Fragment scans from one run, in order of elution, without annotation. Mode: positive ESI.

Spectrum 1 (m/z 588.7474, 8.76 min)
strong (>30%): 586.413 184.893 487.331 313.199 117.092 584.478 573.889 583.087 346.800 309.847 351.972 453.130 185.896 373.156

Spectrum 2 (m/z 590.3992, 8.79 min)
strong (>30%): 590.400 587.546
medium (5-30%): 588.549 81.031 186.121 588.379 215.149 291.218 233.178 313.200
weak (<5%): 175.131 305.883 117.089 244.169

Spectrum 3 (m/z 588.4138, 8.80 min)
strong (>30%): 117.090 215.146 186.124 226.948
medium (5-30%): 291.220 175.136 447.309 233.174 81.029 184.893 350.280 321.919 255.163 248.179

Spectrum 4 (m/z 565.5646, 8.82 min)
strong (>30%): 282.282 310.311
medium (5-30%): 563.377 283.286 309.328 328.342 299.309 259.091 311.313 563.322 158.962 562.384 99.079 284.813

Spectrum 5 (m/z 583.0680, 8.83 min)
strong (>30%): 117.088 184.890 81.032 273.188 448.299
medium (5-30%): 564.949 242.768 255.145 215.143 302.205 309.229 546.375 389.256 167.176

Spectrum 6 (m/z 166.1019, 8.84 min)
strong (>30%): 166.099 124.088
medium (5-30%): 125.086 148.087 84.044
weak (<5%): 94.131 83.061 120.079 107.052

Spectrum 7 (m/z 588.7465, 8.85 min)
strong (>30%): 117.091 175.133 81.029 226.948
medium (5-30%): 311.215 291.221 244.164 247.833 267.188 99.084 184.890 215.143 196.101 186.114

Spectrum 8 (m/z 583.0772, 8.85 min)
strong (>30%): 244.170 215.147 83.085 282.292 580.411 273.699 580.365 559.387 175.154 195.979 455.779 494.891 553.336 80.947

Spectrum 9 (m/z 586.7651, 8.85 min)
strong (>30%): 117.092 81.030 186.124 233.177 215.149 273.190 371.244 244.146 331.922 267.175 252.885 305.888 214.136 583.373

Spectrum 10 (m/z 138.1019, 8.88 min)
strong (>30%): 138.103
medium (5-30%): 97.063 119.062 123.051 96.078 123.082 111.081 121.078

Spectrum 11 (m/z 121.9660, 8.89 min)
strong (>30%): 121.966
medium (5-30%): 94.063 106.027 83.062

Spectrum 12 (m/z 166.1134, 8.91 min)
strong (>30%): 124.087
medium (5-30%): 125.075 125.087 148.087 149.089
weak (<5%): 84.044 120.083 147.093

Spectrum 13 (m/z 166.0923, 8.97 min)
strong (>30%): 124.086
medium (5-30%): 125.075 148.078 107.060
weak (<5%): 137.092

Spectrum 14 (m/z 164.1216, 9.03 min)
strong (>30%): 124.088
medium (5-30%): 148.085 107.067 137.106 83.059 148.111 148.069 116.976 123.079
weak (<5%): 121.065

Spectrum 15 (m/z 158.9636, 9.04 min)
strong (>30%): 90.976

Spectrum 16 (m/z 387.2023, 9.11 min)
strong (>30%): 387.197 385.257 385.292
medium (5-30%): 80.944 385.222 385.159 252.881 169.038 152.017 341.195 216.915 311.140 263.156 384.837

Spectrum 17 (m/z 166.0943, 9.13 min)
strong (>30%): 124.087
medium (5-30%): 125.084 148.087
weak (<5%): 149.073 124.032

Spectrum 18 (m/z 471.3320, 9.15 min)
strong (>30%): 471.330
medium (5-30%): 148.009 184.888 226.950 135.003 170.034 136.950 439.754 107.964 284.153 182.086 212.056 106.070 148.982

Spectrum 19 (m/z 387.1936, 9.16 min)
strong (>30%): 385.261 184.890 258.997 385.176 90.976
medium (5-30%): 341.191 80.946 295.191 312.160 148.937 279.122 157.105 289.101 101.070

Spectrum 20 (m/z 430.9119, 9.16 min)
strong (>30%): 226.951
medium (5-30%): 429.319 158.961 428.312 429.275 90.975 184.888 191.100 167.075 165.094 429.358 163.072 250.884 318.946

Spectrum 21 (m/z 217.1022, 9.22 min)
strong (>30%): 217.106
medium (5-30%): 80.946 90.976 162.108 184.071 87.978 199.130
weak (<5%): 198.092 123.078 91.980 122.083 203.110 201.110 204.126

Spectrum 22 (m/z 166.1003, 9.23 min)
strong (>30%): 166.098 124.086
medium (5-30%): 148.089
weak (<5%): 84.042 125.094 125.074 107.059 123.099 108.064

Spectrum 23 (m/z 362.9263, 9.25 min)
strong (>30%): 158.966 226.952 90.977
medium (5-30%): 180.905 347.222 191.021 193.062 193.088 226.080 152.010 290.135 361.168 269.069 97.066

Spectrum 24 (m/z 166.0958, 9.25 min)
strong (>30%): 166.099 124.087
medium (5-30%): 107.061 125.071
weak (<5%): 125.087 148.090 84.042 125.050 137.106 108.061 86.918 147.106 81.040 120.081

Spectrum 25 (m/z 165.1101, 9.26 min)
strong (>30%): 124.087
medium (5-30%): 148.088 84.044 125.071 107.063
weak (<5%): 125.092 147.092 123.075 126.044

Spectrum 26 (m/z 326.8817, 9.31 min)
strong (>30%): 90.977 158.965
medium (5-30%): 87.978 205.122 105.000 325.163 172.054 176.084
weak (<5%): 159.002 190.902 193.093 192.023 137.070 137.091

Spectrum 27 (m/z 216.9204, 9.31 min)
strong (>30%): 80.947 200.091
medium (5-30%): 158.027 90.955 92.980 90.979 82.942 150.937 132.987 162.099

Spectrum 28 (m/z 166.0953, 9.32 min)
strong (>30%): 166.098 124.087
medium (5-30%): 125.085
weak (<5%): 148.088 107.060 82.024

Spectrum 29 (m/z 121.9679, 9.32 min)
strong (>30%): 121.966
medium (5-30%): 83.061

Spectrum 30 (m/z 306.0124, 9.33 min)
strong (>30%): 170.026 190.020 148.006 168.039 152.009 243.080 265.021 215.120 125.026 91.060 267.172 304.160 304.282 304.311

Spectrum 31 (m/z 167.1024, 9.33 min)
strong (>30%): 124.086
medium (5-30%): 167.099 125.084
weak (<5%): 84.040 151.010

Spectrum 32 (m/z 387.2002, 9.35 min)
strong (>30%): 387.198 385.258
medium (5-30%): 184.890 341.190 90.976 152.006 385.194 216.923 307.332 152.958 159.014 295.184 168.033 195.968

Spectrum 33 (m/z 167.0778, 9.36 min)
strong (>30%): 124.086
medium (5-30%): 125.089
weak (<5%): 126.076 84.049 148.088 85.044 80.949 107.065 150.064 149.106 126.027 110.059 149.068

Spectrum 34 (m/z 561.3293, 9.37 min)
strong (>30%): 561.323 559.380 559.513
medium (5-30%): 264.272 226.951 158.965 310.306 157.125 282.282 309.328 299.306 107.970 345.956 544.507

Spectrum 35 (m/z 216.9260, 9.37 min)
strong (>30%): 80.946 90.977
medium (5-30%): 173.085 215.127 105.985 171.105 177.136 82.944 175.097 176.068 176.117 87.975 159.066

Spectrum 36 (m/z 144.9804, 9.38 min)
strong (>30%): 121.966 144.982
medium (5-30%): 131.961 85.040

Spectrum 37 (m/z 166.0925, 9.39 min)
strong (>30%): 124.088
medium (5-30%): 148.087 125.086
weak (<5%): 83.061 149.093

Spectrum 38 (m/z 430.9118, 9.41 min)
strong (>30%): 226.953 429.284 158.965 90.975 428.311
medium (5-30%): 168.032 147.016 295.889 152.961 183.143 227.952 232.071 388.852 235.963

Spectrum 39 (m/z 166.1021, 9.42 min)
strong (>30%): 124.087 166.098
medium (5-30%): 125.071 83.059 84.043
weak (<5%): 107.058 149.080 148.086

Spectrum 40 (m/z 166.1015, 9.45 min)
strong (>30%): 166.098 124.087
medium (5-30%): 125.090 148.094
weak (<5%): 122.944 84.045 108.080 148.127 121.064

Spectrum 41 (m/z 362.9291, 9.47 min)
strong (>30%): 226.952 90.976 158.961
medium (5-30%): 361.193 361.145 205.118 361.098 305.069 90.949 148.095 240.000 200.001 277.185 243.122

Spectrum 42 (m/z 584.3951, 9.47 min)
strong (>30%): 582.873 235.966 582.377 584.400 263.956 368.949 195.969
medium (5-30%): 123.042 253.933 331.944 211.100 337.105 147.014 163.004

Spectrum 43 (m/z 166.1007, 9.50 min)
strong (>30%): 166.098 124.087
medium (5-30%): 125.071 125.087
weak (<5%): 107.060 149.085

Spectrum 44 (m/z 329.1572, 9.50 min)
strong (>30%): 329.154 90.977
medium (5-30%): 149.064 283.145 207.127 153.095 183.067 89.059 169.019 213.975 285.048 190.906 135.005 191.021

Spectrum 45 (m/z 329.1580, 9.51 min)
strong (>30%): 329.156
medium (5-30%): 90.976 197.075 124.086 207.115 283.148 137.061 327.127 108.043 137.137 165.103 194.077 256.120 253.104

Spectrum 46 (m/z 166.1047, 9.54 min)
strong (>30%): 124.087
medium (5-30%): 148.086 125.087 84.043 125.070 107.060 150.067
weak (<5%): 76.049

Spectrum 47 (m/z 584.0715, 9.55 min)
strong (>30%): 582.369 584.072
medium (5-30%): 399.935 101.069 263.962 195.969 226.951 80.947 494.895 581.324 580.612 157.124 152.968 331.946

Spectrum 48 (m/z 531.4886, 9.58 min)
strong (>30%): 531.490 226.953
medium (5-30%): 158.964 90.978 263.955 217.959 295.890 436.938 326.971 529.416 529.344 190.021 159.975
weak (<5%): 256.965

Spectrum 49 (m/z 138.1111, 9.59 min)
strong (>30%): 136.095

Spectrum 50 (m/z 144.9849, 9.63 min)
strong (>30%): 121.966
medium (5-30%): 131.962
weak (<5%): 123.965

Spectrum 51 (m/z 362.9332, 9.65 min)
strong (>30%): 226.951 90.975 158.965
medium (5-30%): 147.012 80.949 361.203 361.137 105.003 113.059 233.017 361.166 304.939 226.897 303.169

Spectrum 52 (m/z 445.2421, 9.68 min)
strong (>30%): 445.241 443.338
medium (5-30%): 331.944 226.956 263.955 213.982 399.232 90.979 443.267 161.081 404.972 443.227 399.945 173.937

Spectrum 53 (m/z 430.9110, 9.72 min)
strong (>30%): 226.952 429.287
medium (5-30%): 428.303 158.964 90.974 160.090 363.008 420.214 226.924 306.011 184.981 195.086 206.893 414.977

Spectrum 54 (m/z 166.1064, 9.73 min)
strong (>30%): 124.087
medium (5-30%): 125.071 148.086
weak (<5%): 83.061 149.078

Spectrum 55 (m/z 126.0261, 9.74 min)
strong (>30%): 84.043 110.944 108.042 83.060 124.076
medium (5-30%): 97.077 124.036

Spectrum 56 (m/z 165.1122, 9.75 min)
strong (>30%): 124.088 165.112
medium (5-30%): 83.059 107.061 148.082
weak (<5%): 82.066 123.049

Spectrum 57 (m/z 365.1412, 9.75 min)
strong (>30%): 365.136 90.976 158.962 226.954
medium (5-30%): 127.034 363.258 260.024 159.108 162.973 184.887 305.166 298.884 363.143 135.074

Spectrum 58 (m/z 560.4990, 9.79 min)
strong (>30%): 226.951 133.988 352.901 517.331 203.079 191.017 158.962 297.878 558.486 257.157 189.017 295.902 490.116 494.536

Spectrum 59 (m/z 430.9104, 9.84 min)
strong (>30%): 226.953 429.287
medium (5-30%): 90.976 428.309 158.964 103.017 226.822 234.023 295.891 428.226
weak (<5%): 149.026 226.896 296.851 227.046

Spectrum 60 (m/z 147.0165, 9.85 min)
strong (>30%): 123.964
medium (5-30%): 121.966 133.960 104.044 124.968
weak (<5%): 122.966 123.919

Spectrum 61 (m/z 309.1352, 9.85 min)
strong (>30%): 263.959 241.044 172.983 270.276 307.153 263.102 213.983 195.978 307.102 207.114 242.929 241.984 251.130 155.975

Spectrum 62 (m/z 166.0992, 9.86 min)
strong (>30%): 166.099 124.087
medium (5-30%): 148.087 125.080
weak (<5%): 84.046 120.085 126.015 107.062 83.062

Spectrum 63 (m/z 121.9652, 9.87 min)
strong (>30%): 121.967 122.097
medium (5-30%): 121.067 121.104 122.058

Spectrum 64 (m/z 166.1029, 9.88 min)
strong (>30%): 124.087
medium (5-30%): 125.086 148.090 84.047 107.061
weak (<5%): 83.039 110.029 149.072

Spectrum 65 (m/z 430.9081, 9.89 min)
strong (>30%): 226.953 158.964
medium (5-30%): 429.291 90.976 429.317
weak (<5%): 128.955 173.136 413.213 428.319 393.176 263.105 298.964 346.181 237.109

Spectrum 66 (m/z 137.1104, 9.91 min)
strong (>30%): 137.107
medium (5-30%): 109.075 126.013
weak (<5%): 92.047 96.082

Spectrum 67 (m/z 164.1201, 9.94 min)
strong (>30%): 124.088 164.118
medium (5-30%): 148.088 81.043 136.085 107.060 136.067 123.092 104.954 125.075 121.087 83.056 149.953 120.079

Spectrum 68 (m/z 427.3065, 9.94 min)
strong (>30%): 427.305
medium (5-30%): 90.976 158.963 226.957 177.090 425.253 425.223 234.019 289.138 226.929 313.104 195.971 425.324 179.072

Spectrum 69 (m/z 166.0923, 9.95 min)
strong (>30%): 124.087
medium (5-30%): 148.089

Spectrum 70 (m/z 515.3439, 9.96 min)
strong (>30%): 515.349
medium (5-30%): 243.939 399.920 226.948 337.873 183.045 241.044 174.040 263.950 291.069 362.947 170.030 152.965 229.138

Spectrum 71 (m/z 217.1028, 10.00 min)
strong (>30%): 217.106
medium (5-30%): 80.947 90.977
weak (<5%): 99.959 177.105 148.004 176.105 131.063

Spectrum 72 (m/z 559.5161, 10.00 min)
strong (>30%): 559.518
medium (5-30%): 203.128 158.965 190.025 557.499 557.394 352.893 226.952 255.054 87.043 115.859 516.019 556.393 223.953

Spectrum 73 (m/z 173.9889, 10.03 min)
strong (>30%): 107.966 130.058 159.091 102.065 134.062 172.087

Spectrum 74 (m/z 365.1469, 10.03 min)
strong (>30%): 158.963 90.976 226.947
medium (5-30%): 226.910 186.827 363.204 118.094 90.928 131.069 191.020 143.076 278.098 363.170 318.955

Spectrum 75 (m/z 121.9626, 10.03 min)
strong (>30%): 121.966
medium (5-30%): 82.068 95.061

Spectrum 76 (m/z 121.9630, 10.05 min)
strong (>30%): 121.965 122.098
medium (5-30%): 122.073 121.089 121.071

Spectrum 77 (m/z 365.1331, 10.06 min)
strong (>30%): 365.134 226.952 158.966
medium (5-30%): 90.975 265.149 190.907 249.976 363.142 216.926 159.971 123.047 233.028 263.235 297.164

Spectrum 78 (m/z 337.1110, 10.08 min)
strong (>30%): 335.144 123.040 297.176 335.102 335.226 335.178 133.082 153.045 183.062 200.993 236.117 277.179 319.170 202.020

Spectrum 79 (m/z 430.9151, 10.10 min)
strong (>30%): 226.954 429.282 429.321
medium (5-30%): 158.962 90.976 428.317 235.965 227.959 294.943 305.031 272.154 343.105 144.999 363.023

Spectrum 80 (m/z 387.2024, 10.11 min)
strong (>30%): 387.199
medium (5-30%): 385.253 341.190 168.038 152.080 243.080 385.181 385.295
weak (<5%): 256.954 371.238 168.009 195.969 218.923 148.012

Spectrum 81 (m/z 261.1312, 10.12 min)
strong (>30%): 261.131
medium (5-30%): 126.030 90.976 148.013 174.093 158.962
weak (<5%): 138.097 181.006 163.911 193.003 203.118 203.061 259.289 234.057

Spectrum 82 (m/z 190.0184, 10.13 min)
strong (>30%): 104.008 87.977
medium (5-30%): 148.008 148.091 124.084 82.027 147.046 173.085 167.085 176.109 130.026 105.005 150.088 133.061

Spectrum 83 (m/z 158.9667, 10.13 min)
strong (>30%): 90.977
medium (5-30%): 115.120
weak (<5%): 102.093

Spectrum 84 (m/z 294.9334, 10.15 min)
strong (>30%): 158.963 90.977 226.954
medium (5-30%): 168.037 190.019 98.060 151.010 241.126 191.072 236.065 204.973 158.189 226.894 148.085

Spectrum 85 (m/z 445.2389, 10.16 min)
strong (>30%): 445.240 443.333
medium (5-30%): 331.951 263.960 443.230 399.233 233.031 195.974 107.966 226.952 274.881 312.999
weak (<5%): 174.014 331.893

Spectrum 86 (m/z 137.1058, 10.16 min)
strong (>30%): 137.107
medium (5-30%): 127.043 119.057

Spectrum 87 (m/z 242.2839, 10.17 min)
strong (>30%): 242.287
medium (5-30%): 107.968 173.987 90.977
weak (<5%): 106.953 158.962 195.973 85.100 213.985 173.079 87.979 174.015 202.136 172.985

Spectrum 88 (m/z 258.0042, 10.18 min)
strong (>30%): 90.977
medium (5-30%): 104.009 105.002 192.016 190.030 87.978 175.102 127.148 214.135 120.985 135.090 243.125 190.976 191.015

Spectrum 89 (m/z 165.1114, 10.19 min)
strong (>30%): 124.087 165.115
medium (5-30%): 107.060 83.058 125.070 125.090 149.086 135.102 84.043
weak (<5%): 148.091 119.972 123.091

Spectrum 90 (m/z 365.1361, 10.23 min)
strong (>30%): 365.135 158.967 90.976 226.952
medium (5-30%): 163.001 363.179 227.963 80.947 161.026 97.067 237.118 171.032 179.113 252.874

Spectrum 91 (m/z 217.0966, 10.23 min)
strong (>30%): 80.949 148.935 90.975
medium (5-30%): 175.039 129.074 203.082 173.099 159.091 189.100 132.989 150.070

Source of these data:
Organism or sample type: Homo sapiens
Acquired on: impact
Preparation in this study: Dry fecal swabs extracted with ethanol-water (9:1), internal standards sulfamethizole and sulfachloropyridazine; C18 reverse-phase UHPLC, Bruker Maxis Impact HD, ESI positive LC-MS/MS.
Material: feces
Extract: ethanol-water (9:1)
Method: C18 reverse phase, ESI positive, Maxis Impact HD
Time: day 24
Clinical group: healthy
Data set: Malawi Legume Study
